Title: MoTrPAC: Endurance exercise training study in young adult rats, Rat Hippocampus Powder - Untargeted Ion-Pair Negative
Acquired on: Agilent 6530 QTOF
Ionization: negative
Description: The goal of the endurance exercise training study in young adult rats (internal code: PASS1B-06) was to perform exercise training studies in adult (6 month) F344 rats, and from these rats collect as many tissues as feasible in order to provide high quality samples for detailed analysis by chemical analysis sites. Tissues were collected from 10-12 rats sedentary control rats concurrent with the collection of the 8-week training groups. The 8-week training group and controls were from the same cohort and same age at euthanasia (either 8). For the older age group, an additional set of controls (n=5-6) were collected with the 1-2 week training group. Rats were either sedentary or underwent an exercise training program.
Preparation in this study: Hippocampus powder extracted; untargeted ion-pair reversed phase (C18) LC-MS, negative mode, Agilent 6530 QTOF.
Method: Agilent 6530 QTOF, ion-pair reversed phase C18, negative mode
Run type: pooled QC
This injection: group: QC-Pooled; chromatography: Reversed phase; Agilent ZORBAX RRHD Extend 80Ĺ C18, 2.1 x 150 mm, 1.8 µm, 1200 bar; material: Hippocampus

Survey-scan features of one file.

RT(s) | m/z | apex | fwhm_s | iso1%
560 | 663.015 | 1.3e3 | 4 | -
561 | 133.014 | 4.1e3 | 4 | -
561 | 1175.066 | 3.4e3 | 6 | 33
562 | 1054.019 | 2.0e3 | 5 | -
562 | 912.111 | 1.9e3 | 8 | -
562 | 823.083 | 1.8e3 | 5 | -
563 | 705.998 | 6.1e3 | 5 | 35
563 | 1177.199 | 2.5e3 | 9 | 63
563 | 953.131 | 2.5e3 | 9 | -
563 | 664.973 | 2.4e3 | 6 | -
563 | 778.045 | 2.2e3 | 5 | 42
564 | 839.089 | 1.5e3 | 10 | -
565 | 994.119 | 3.0e3 | 5 | 47
565 | 224.024 | 2.1e3 | 4 | -
566 | 819.073 | 3.1e3 | 8 | -
566 | 954.133 | 2.5e3 | 7 | 33
566 | 976.116 | 2.4e3 | 10 | 41
566 | 1016.099 | 2.0e3 | 7 | 37
566 | 993.117 | 2.0e3 | 5 | -
566 | 1038.086 | 1.3e3 | 6 | 50
567 | 730.092 | 5.8e3 | 6 | 32
567 | 535.038 | 5.7e3 | 8 | 21
567 | 325.072 | 4.6e3 | 5 | -
567 | 386.034 | 4.6e3 | 5 | -
567 | 1022.117 | 3.0e3 | 9 | -
567 | 755.110 | 2.7e3 | 6 | -
567 | 931.160 | 1.9e3 | 5 | 84
567 | 209.029 | 1.9e3 | 9 | -
567 | 580.058 | 1.7e3 | 10 | -
567 | 665.100 | 1.5e3 | 10 | -
567 | 975.113 | 1.4e3 | 11 | -
567 | 752.075 | 1.3e3 | 6 | 53
567 | 546.105 | 1.3e3 | 9 | -
568 | 742.114 | 3.3e3 | 7 | 39
568 | 284.088 | 1.8e3 | 5 | -
569 | 544.087 | 1.5e3 | 7 | -
570 | 521.105 | 4.4e3 | 13 | 30
570 | 1095.043 | 3.5e3 | 12 | -
570 | 387.042 | 3.0e3 | 12 | -
570 | 499.129 | 2.6e3 | 6 | 36
570 | 543.087 | 2.4e3 | 10 | -
570 | 615.087 | 2.1e3 | 9 | 31
570 | 477.148 | 1.6e3 | 6 | -
571 | 781.098 | 4.2e3 | 6 | -
571 | 1006.125 | 4.1e3 | 7 | 46
571 | 984.140 | 3.4e3 | 5 | -
571 | 130.051 | 2.0e3 | 13 | -
571 | 585.085 | 1.8e3 | 6 | -
571 | 759.114 | 1.6e3 | 7 | -
572 | 809.096 | 5.1e3 | 6 | -
572 | 584.068 | 4.8e3 | 9 | -
572 | 314.018 | 2.9e3 | 6 | -
572 | 481.051 | 2.8e3 | 6 | -
572 | 410.047 | 2.4e3 | 6 | -
572 | 977.142 | 2.2e3 | 7 | 53
572 | 1004.118 | 2.0e3 | 5 | -
572 | 1028.109 | 1.5e3 | 5 | 50
572 | 710.041 | 1.5e3 | 6 | -
572 | 903.100 | 1.4e3 | 5 | -
572 | 88.041 | 1.4e3 | 13 | -
573 | 388.065 | 4.5e3 | 7 | 24
573 | 807.087 | 2.7e3 | 6 | 39
573 | 415.035 | 2.6e3 | 7 | -
573 | 505.061 | 2.3e3 | 6 | -
573 | 790.116 | 1.7e3 | 10 | -
573 | 1177.156 | 1.7e3 | 7 | -
573 | 385.086 | 1.6e3 | 5 | -
574 | 456.049 | 4.7e3 | 6 | 20
574 | 467.092 | 2.5e3 | 7 | -
574 | 510.104 | 2.4e3 | 9 | 27
574 | 708.105 | 2.0e3 | 9 | -
574 | 653.079 | 1.9e3 | 4 | -
574 | 999.127 | 1.8e3 | 4 | 97
574 | 450.032 | 1.6e3 | 7 | -
574 | 478.030 | 1.6e3 | 4 | -
574 | 612.066 | 1.4e3 | 7 | -
575 | 618.086 | 4.3e3 | 7 | 24
575 | 600.085 | 2.1e3 | 11 | -
575 | 693.105 | 2.1e3 | 6 | -
575 | 683.079 | 1.8e3 | 6 | -
575 | 632.103 | 1.7e3 | 5 | -
575 | 415.098 | 1.6e3 | 6 | -
575 | 468.093 | 1.6e3 | 6 | -
575 | 764.131 | 1.5e3 | 12 | -
575 | 610.058 | 1.4e3 | 7 | -
576 | 396.054 | 2.7e3 | 5 | -
576 | 755.094 | 2.3e3 | 7 | -
576 | 427.097 | 2.0e3 | 4 | -
577 | 498.105 | 5.0e3 | 6 | 35
577 | 509.102 | 3.3e3 | 9 | -
577 | 426.027 | 2.3e3 | 5 | -
577 | 402.011 | 2.0e3 | 6 | -
577 | 818.084 | 1.3e3 | 9 | -
578 | 682.128 | 4.6e3 | 9 | 34
578 | 574.060 | 2.8e3 | 9 | -
578 | 1139.116 | 2.6e3 | 5 | 40
578 | 555.076 | 1.6e3 | 7 | -
579 | 566.123 | 4.8e3 | 8 | 31
579 | 810.050 | 4.7e3 | 5 | 30
579 | 580.046 | 3.8e3 | 6 | 27
579 | 687.051 | 3.6e3 | 12 | -
579 | 1117.136 | 3.4e3 | 4 | 35
579 | 834.088 | 3.3e3 | 4 | 25
579 | 480.983 | 2.3e3 | 6 | -
579 | 157.013 | 2.3e3 | 6 | -
579 | 1040.052 | 2.2e3 | 5 | 59
579 | 792.127 | 2.1e3 | 12 | 33
579 | 404.044 | 2.0e3 | 8 | -
579 | 643.042 | 1.9e3 | 8 | -
579 | 856.071 | 1.8e3 | 6 | -
579 | 832.034 | 1.5e3 | 6 | -
579 | 1062.033 | 1.4e3 | 5 | -
579 | 755.023 | 1.3e3 | 4 | -
580 | 275.017 | 3.3e3 | 6 | -
580 | 718.041 | 3.0e3 | 6 | -
580 | 710.988 | 2.3e3 | 5 | -
580 | 718.089 | 2.1e3 | 6 | -
580 | 689.008 | 2.1e3 | 5 | -
580 | 1084.092 | 1.9e3 | 5 | -
580 | 735.023 | 1.3e3 | 5 | -
581 | 1023.069 | 5.4e3 | 5 | 34
581 | 459.000 | 4.5e3 | 6 | -
581 | 902.026 | 3.5e3 | 5 | -
581 | 138.970 | 3.4e3 | 5 | -
581 | 924.004 | 2.3e3 | 5 | -
581 | 968.045 | 1.7e3 | 6 | -
581 | 554.077 | 1.6e3 | 8 | -
581 | 917.056 | 1.5e3 | 5 | -
581 | 1045.055 | 1.4e3 | 6 | -
581 | 945.989 | 1.4e3 | 5 | -
581 | 801.072 | 1.2e3 | 6 | -
582 | 1108.093 | 4.5e3 | 6 | 43
582 | 694.002 | 4.3e3 | 6 | 34
582 | 61.989 | 2.8e3 | 7 | -
582 | 1137.026 | 2.6e3 | 4 | 39
582 | 527.001 | 2.6e3 | 6 | -
582 | 962.069 | 1.8e3 | 5 | 56
582 | 1159.009 | 1.4e3 | 5 | -
582 | 1152.052 | 1.3e3 | 5 | -
583 | 868.002 | 3.7e3 | 4 | 30
583 | 1130.076 | 2.9e3 | 6 | 46
583 | 632.999 | 2.6e3 | 5 | -
583 | 464.000 | 2.2e3 | 7 | -
583 | 768.096 | 2.0e3 | 5 | 40
583 | 604.102 | 1.9e3 | 7 | -
583 | 806.998 | 1.7e3 | 5 | -
583 | 605.107 | 1.4e3 | 8 | -
583 | 1054.165 | 1.2e3 | 7 | 45
584 | 504.077 | 3.7e3 | 5 | 20
584 | 678.097 | 3.2e3 | 6 | 29
584 | 661.000 | 3.2e3 | 3 | -
584 | 694.128 | 2.9e3 | 8 | 25
584 | 1082.048 | 2.1e3 | 5 | -
584 | 1107.141 | 1.6e3 | 7 | -
584 | 1104.023 | 1.5e3 | 7 | -
584 | 891.000 | 1.4e3 | 4 | -
585 | 152.002 | 6.1e3 | 5 | -
585 | 599.994 | 2.7e3 | 4 | -
585 | 381.984 | 2.3e3 | 5 | -
585 | 59.015 | 2.0e3 | 7 | -
585 | 79.958 | 1.4e3 | 5 | -
586 | 539.984 | 4.9e3 | 6 | 26
586 | 392.993 | 3.4e3 | 3 | -
586 | 293.959 | 2.7e3 | 4 | -
586 | 1185.089 | 2.6e3 | 6 | 55
586 | 561.967 | 2.1e3 | 6 | -
586 | 500.962 | 1.7e3 | 4 | -
586 | 758.965 | 1.6e3 | 4 | -
586 | 763.037 | 1.5e3 | 5 | -
586 | 369.276 | 1.4e3 | 8 | -
587 | 939.062 | 3.5e3 | 5 | 32
587 | 1037.035 | 1.8e3 | 4 | -
587 | 659.933 | 1.7e3 | 5 | -
587 | 854.042 | 1.4e3 | 5 | -
588 | 620.020 | 5.9e3 | 7 | -
588 | 1057.951 | 4.0e3 | 4 | -
588 | 862.018 | 3.0e3 | 6 | 34
588 | 1017.962 | 1.8e3 | 8 | -
588 | 216.909 | 1.5e3 | 5 | -
589 | 959.985 | 5.4e3 | 5 | 29
589 | 638.020 | 2.6e3 | 6 | -
589 | 1177.899 | 1.7e3 | 4 | -
590 | 696.143 | 4.2e3 | 14 | 37
590 | 1180.029 | 3.8e3 | 5 | 36
590 | 762.084 | 3.7e3 | 5 | 34
590 | 88.989 | 3.3e3 | 9 | -
590 | 709.114 | 2.7e3 | 7 | 24
590 | 784.067 | 2.2e3 | 4 | -
590 | 676.855 | 1.7e3 | 4 | -
591 | 194.928 | 5.1e3 | 9 | -
591 | 96.961 | 3.9e3 | 8 | -
591 | 556.906 | 3.2e3 | 4 | -
591 | 880.050 | 2.1e3 | 4 | -
591 | 1026.090 | 1.8e3 | 5 | -
592 | 1138.930 | 2.4e3 | 4 | -
592 | 1160.914 | 2.1e3 | 4 | -
592 | 807.151 | 1.9e3 | 5 | -
592 | 820.919 | 1.5e3 | 5 | -
592 | 686.100 | 1.5e3 | 8 | -
592 | 1104.047 | 1.4e3 | 6 | -
592 | 1081.992 | 1.3e3 | 8 | -
593 | 720.012 | 5.1e3 | 6 | -
593 | 885.967 | 3.9e3 | 4 | -
593 | 782.018 | 3.6e3 | 4 | -
593 | 1062.946 | 3.6e3 | 5 | 36
593 | 1091.146 | 3.6e3 | 6 | 37
593 | 722.949 | 2.5e3 | 5 | -
593 | 863.986 | 2.4e3 | 5 | -
593 | 1025.000 | 2.4e3 | 5 | -
593 | 648.973 | 2.2e3 | 5 | -
593 | 360.970 | 1.8e3 | 7 | -
593 | 1169.092 | 1.6e3 | 8 | -
593 | 641.206 | 1.4e3 | 5 | -
593 | 545.973 | 1.3e3 | 8 | -
593 | 1056.933 | 1.3e3 | 4 | -
593 | 907.954 | 1.3e3 | 7 | -
594 | 1112.034 | 6.1e3 | 6 | -
594 | 706.987 | 2.8e3 | 5 | -
594 | 736.008 | 2.1e3 | 6 | -
594 | 771.033 | 2.1e3 | 4 | -
594 | 684.002 | 1.5e3 | 5 | -
594 | 1147.040 | 1.5e3 | 6 | -
594 | 1158.927 | 1.5e3 | 8 | -
595 | 1134.017 | 5.2e3 | 6 | 25
595 | 1149.981 | 4.6e3 | 7 | 32
595 | 807.046 | 2.9e3 | 7 | -
595 | 912.075 | 2.7e3 | 7 | 39
595 | 1143.972 | 1.8e3 | 5 | -
595 | 1160.523 | 1.6e3 | 6 | -
595 | 787.056 | 1.3e3 | 8 | -
596 | 999.108 | 6.0e3 | 7 | 37
596 | 681.073 | 4.9e3 | 7 | 27
596 | 905.964 | 3.3e3 | 5 | -
596 | 773.079 | 2.7e3 | 8 | -
596 | 826.037 | 2.3e3 | 6 | -
596 | 867.070 | 2.1e3 | 5 | -
596 | 739.005 | 2.0e3 | 6 | -
596 | 440.039 | 1.9e3 | 8 | -
596 | 1108.102 | 1.7e3 | 6 | 37
596 | 730.976 | 1.7e3 | 8 | -
596 | 1070.974 | 1.6e3 | 6 | -
596 | 1156.000 | 1.4e3 | 6 | -
596 | 380.016 | 1.3e3 | 8 | -
597 | 1120.030 | 5.7e3 | 6 | 39
597 | 369.000 | 3.7e3 | 6 | -
597 | 1158.006 | 3.6e3 | 6 | 38
597 | 538.000 | 3.4e3 | 9 | -
597 | 809.983 | 3.4e3 | 9 | -
597 | 794.021 | 2.7e3 | 8 | -
597 | 811.044 | 1.3e3 | 4 | -
598 | 1175.037 | 5.0e3 | 5 | 35
598 | 1088.005 | 4.0e3 | 5 | -
598 | 1142.014 | 3.7e3 | 5 | 49
598 | 1109.986 | 3.2e3 | 6 | -
598 | 530.007 | 2.5e3 | 7 | -
598 | 818.011 | 2.3e3 | 7 | -
598 | 723.011 | 2.1e3 | 5 | -
598 | 890.053 | 2.0e3 | 7 | -
598 | 699.024 | 1.8e3 | 6 | -
598 | 690.988 | 1.7e3 | 4 | -
598 | 1054.979 | 1.4e3 | 5 | -
598 | 891.017 | 1.4e3 | 6 | -
598 | 1135.047 | 1.2e3 | 5 | -
599 | 802.016 | 5.3e3 | 5 | 29
599 | 897.016 | 4.4e3 | 8 | 35
599 | 1197.021 | 3.4e3 | 5 | 39
599 | 674.991 | 2.8e3 | 5 | -
599 | 1102.019 | 2.0e3 | 5 | -
599 | 665.069 | 1.9e3 | 9 | -
599 | 670.962 | 1.9e3 | 8 | -
599 | 803.016 | 1.8e3 | 12 | -
599 | 901.815 | 1.5e3 | 5 | -
599 | 682.957 | 1.5e3 | 6 | -
599 | 894.066 | 1.2e3 | 8 | 50
600 | 353.005 | 4.6e3 | 6 | -
600 | 967.084 | 2.7e3 | 12 | -
600 | 707.014 | 2.3e3 | 5 | -
600 | 513.006 | 1.7e3 | 6 | -
600 | 673.971 | 1.5e3 | 6 | -
600 | 1124.001 | 1.5e3 | 4 | -
600 | 545.032 | 1.3e3 | 5 | -
600 | 823.999 | 1.2e3 | 6 | -
601 | 552.998 | 1.5e3 | 5 | -
601 | 567.014 | 1.5e3 | 5 | -
601 | 320.979 | 1.4e3 | 5 | -
602 | 662.012 | 3.3e3 | 7 | 31
602 | 989.066 | 2.4e3 | 10 | -
602 | 435.959 | 1.6e3 | 9 | -
602 | 1111.021 | 1.4e3 | 4 | -
605 | 626.087 | 2.5e3 | 6 | -
605 | 562.036 | 2.3e3 | 11 | -
605 | 627.091 | 1.7e3 | 6 | -
605 | 620.111 | 1.5e3 | 7 | -
605 | 621.115 | 1.5e3 | 4 | 32
606 | 938.194 | 4.4e3 | 5 | 43
606 | 657.059 | 2.1e3 | 7 | -
606 | 493.108 | 1.9e3 | 6 | -
606 | 532.982 | 1.5e3 | 16 | -
606 | 684.140 | 1.5e3 | 7 | -
606 | 635.122 | 1.3e3 | 6 | -
607 | 647.014 | 1.4e3 | 5 | -
607 | 960.172 | 1.3e3 | 9 | -
608 | 633.126 | 1.3e3 | 25 | -
609 | 458.085 | 2.5e3 | 6 | 28
610 | 880.047 | 2.3e3 | 6 | -
610 | 776.098 | 2.2e3 | 5 | 26
610 | 612.147 | 2.0e3 | 32 | -
611 | 746.113 | 2.3e3 | 7 | -
611 | 766.108 | 1.9e3 | 6 | -
611 | 1127.996 | 1.4e3 | 9 | -
611 | 686.053 | 1.3e3 | 8 | -
612 | 1040.963 | 5.4e3 | 6 | -
612 | 722.948 | 5.3e3 | 6 | 20
612 | 1018.981 | 4.5e3 | 6 | 21
612 | 1062.944 | 4.3e3 | 6 | -
612 | 360.971 | 3.8e3 | 6 | -
612 | 744.129 | 2.8e3 | 6 | -
612 | 744.930 | 2.7e3 | 6 | -
612 | 1084.925 | 2.3e3 | 5 | -
612 | 746.177 | 2.0e3 | 7 | 39
612 | 912.198 | 1.8e3 | 6 | -
612 | 1106.912 | 1.4e3 | 6 | -
612 | 426.110 | 1.3e3 | 14 | -
612 | 572.201 | 1.2e3 | 6 | -
613 | 404.132 | 5.7e3 | 7 | 18
613 | 390.116 | 1.8e3 | 7 | -
614 | 586.098 | 1.9e3 | 7 | -
614 | 1080.183 | 1.8e3 | 7 | -
614 | 634.148 | 1.5e3 | 6 | -
614 | 719.167 | 1.4e3 | 9 | 66
614 | 624.129 | 1.3e3 | 6 | 36
615 | 726.171 | 4.7e3 | 8 | 37
615 | 762.171 | 4.4e3 | 7 | 46
615 | 1102.165 | 1.9e3 | 6 | -
615 | 59.015 | 1.9e3 | 18 | -
615 | 712.143 | 1.9e3 | 5 | -
615 | 784.149 | 1.3e3 | 14 | -
615 | 1102.079 | 1.3e3 | 5 | -
616 | 689.159 | 6.1e3 | 8 | -
616 | 690.162 | 4.9e3 | 6 | 44
616 | 762.083 | 4.4e3 | 6 | 31
616 | 806.048 | 2.0e3 | 5 | -
616 | 565.145 | 1.7e3 | 6 | -
616 | 711.140 | 1.2e3 | 4 | -
617 | 784.065 | 3.3e3 | 8 | 28
617 | 661.074 | 2.8e3 | 8 | 60
617 | 871.099 | 2.0e3 | 5 | -
617 | 801.152 | 1.7e3 | 6 | -
617 | 702.163 | 1.6e3 | 10 | 55
617 | 789.186 | 1.5e3 | 6 | -
617 | 704.172 | 1.3e3 | 8 | -
618 | 582.118 | 3.8e3 | 6 | -
618 | 849.120 | 2.6e3 | 6 | 40
618 | 768.216 | 2.2e3 | 7 | 45
618 | 346.056 | 2.0e3 | 13 | -
618 | 867.165 | 1.9e3 | 4 | -
618 | 802.159 | 1.7e3 | 7 | -
618 | 889.146 | 1.6e3 | 6 | -
618 | 701.161 | 1.5e3 | 6 | -
618 | 893.079 | 1.4e3 | 6 | -
618 | 529.048 | 1.3e3 | 6 | -
619 | 768.131 | 4.5e3 | 6 | -
619 | 785.161 | 4.1e3 | 7 | 39
619 | 909.378 | 3.0e3 | 6 | 45
619 | 529.107 | 1.3e3 | 7 | -
620 | 507.124 | 4.0e3 | 7 | 34
620 | 669.152 | 3.6e3 | 8 | 44
620 | 729.171 | 2.9e3 | 4 | 32
620 | 888.266 | 1.7e3 | 6 | -
620 | 698.100 | 1.6e3 | 8 | -
620 | 751.163 | 1.4e3 | 5 | 42
620 | 807.146 | 1.3e3 | 8 | 80
621 | 732.164 | 4.7e3 | 7 | 73
621 | 811.223 | 2.1e3 | 8 | -
621 | 741.122 | 1.9e3 | 8 | -
621 | 525.099 | 1.9e3 | 5 | -
621 | 688.135 | 1.6e3 | 6 | -
621 | 717.149 | 1.4e3 | 16 | -
622 | 723.112 | 3.3e3 | 7 | -
622 | 724.114 | 3.2e3 | 7 | -
622 | 875.146 | 3.0e3 | 7 | -
622 | 705.153 | 2.6e3 | 7 | -
622 | 748.159 | 2.4e3 | 6 | -
622 | 718.151 | 1.8e3 | 8 | -
622 | 495.021 | 1.7e3 | 4 | -
622 | 572.217 | 1.7e3 | 5 | -
622 | 432.028 | 1.4e3 | 6 | -
622 | 682.181 | 1.3e3 | 8 | -
623 | 695.101 | 4.0e3 | 7 | -
623 | 752.094 | 3.6e3 | 6 | 34
623 | 665.062 | 2.7e3 | 7 | -
623 | 760.106 | 2.5e3 | 7 | -
623 | 548.155 | 2.1e3 | 5 | -
623 | 1043.155 | 2.1e3 | 6 | -
623 | 734.093 | 2.0e3 | 5 | -
623 | 637.122 | 2.0e3 | 4 | -
623 | 1037.176 | 2.0e3 | 5 | 95
623 | 813.155 | 1.6e3 | 11 | 72
623 | 774.078 | 1.5e3 | 4 | -
623 | 429.050 | 1.4e3 | 5 | -
